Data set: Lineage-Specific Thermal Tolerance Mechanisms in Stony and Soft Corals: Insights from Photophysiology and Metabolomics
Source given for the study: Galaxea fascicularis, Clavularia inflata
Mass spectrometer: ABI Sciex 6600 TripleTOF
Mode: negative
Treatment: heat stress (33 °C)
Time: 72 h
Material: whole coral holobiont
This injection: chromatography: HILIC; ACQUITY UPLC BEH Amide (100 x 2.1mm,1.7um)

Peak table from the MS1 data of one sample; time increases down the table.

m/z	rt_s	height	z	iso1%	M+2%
97.041	542	1.2e6	-	-	-
122.036	542	1.0e6	-	-	-
127.015	542	9.0e5	-	-	-
116.929	543	8.4e6	-	-	-
103.015	544	2.0e6	-	-	-
114.020	544	1.5e6	-	-	-
82.041	545	4.8e6	-	-	-
112.015	545	2.5e6	1	5	-
82.030	545	2.3e6	-	-	-
117.929	545	9.7e5	-	-	-
96.970	546	1.5e6	-	-	-
100.004	546	2.0e6	-	-	-
141.017	547	4.0e6	-	-	-
110.036	548	3.8e6	-	-	-
82.030	549	2.0e6	-	-	-
187.010	550	6.8e5	-	-	-
95.025	551	1.3e6	-	-	-
100.004	552	1.9e6	-	-	-
108.020	552	1.8e6	-	-	-
110.036	553	3.8e6	-	-	-
112.015	553	2.5e6	-	-	-
103.015	553	1.8e6	-	-	-
124.052	553	1.6e6	1	7	-
93.009	554	2.1e6	-	-	-
96.970	555	1.5e6	-	-	-
89.024	555	6.7e5	-	-	-
95.025	556	1.2e6	-	-	-
116.929	556	7.7e6	-	-	-
127.015	556	9.1e5	-	-	-
106.041	557	3.5e6	-	-	-
117.929	557	1.0e6	-	-	-
122.036	557	9.6e5	-	-	-
112.015	559	2.4e6	-	-	-
100.004	559	2.0e6	-	-	-
122.036	559	1.0e6	-	-	-
99.020	560	8.2e6	-	-	-
82.041	560	5.0e6	-	-	-
137.941	564	9.1e5	-	-	-
110.036	564	3.6e6	-	-	-
100.004	564	1.9e6	-	-	-
273.883	565	7.8e5	-	-	-
121.030	566	8.1e5	-	-	-
122.036	566	8.7e5	-	-	-
110.036	567	3.7e6	-	-	-
117.929	567	9.6e5	-	-	-
116.929	568	9.4e6	-	-	-
272.883	568	3.5e6	-	-	-
94.981	568	1.2e6	-	-	-
350.860	568	5.6e5	-	-	-
159.015	568	4.8e5	-	-	-
106.041	570	3.4e6	-	-	-
122.036	571	8.9e5	-	-	-
194.902	571	5.1e5	-	-	-
141.017	572	4.1e6	-	-	-
135.945	572	2.3e6	-	-	-
174.993	572	1.4e6	-	-	-
501.027	572	5.7e5	-	-	-
75.009	572	2.4e6	-	-	-
112.015	573	2.7e6	-	-	-
100.004	573	2.1e6	-	-	-
79.030	573	1.6e6	-	-	-
73.041	573	8.5e5	-	-	-
203.030	573	7.4e5	-	-	-
106.041	574	3.4e6	-	-	-
93.009	574	2.3e6	1	5	-
124.052	574	1.6e6	1	8	-
122.036	574	1.0e6	-	-	-
87.020	574	2.6e6	-	-	-
117.929	574	1.0e6	-	-	-
108.020	576	1.7e6	-	-	-
186.933	576	5.6e5	-	-	-
184.938	577	1.2e6	-	-	-
96.970	578	1.1e6	-	-	-
82.041	578	5.2e6	-	-	-
82.030	578	2.1e6	-	-	-
100.004	578	2.1e6	-	-	-
94.981	580	1.2e6	-	-	-
141.017	580	4.7e6	-	-	-
91.030	580	2.9e6	-	-	-
103.015	580	1.9e6	-	-	-
100.004	581	2.1e6	-	-	-
127.015	581	9.0e5	-	-	-
116.929	582	7.5e6	-	-	-
114.020	582	1.6e6	-	-	-
82.041	582	4.9e6	-	-	-
122.036	582	8.7e5	-	-	-
110.036	583	3.9e6	-	-	-
99.020	584	7.8e6	-	-	-
89.024	585	7.4e5	-	-	-
103.015	586	1.8e6	-	-	-
108.020	586	1.7e6	-	-	-
127.015	586	9.6e5	-	-	-
127.948	586	5.6e5	-	-	-
99.020	587	7.9e6	-	-	-
110.036	587	3.9e6	-	-	-
113.036	587	1.7e6	-	-	-
447.035	588	5.3e5	-	-	-
164.035	589	7.9e5	-	-	-
76.970	589	5.0e5	-	-	-
82.041	590	5.1e6	-	-	-
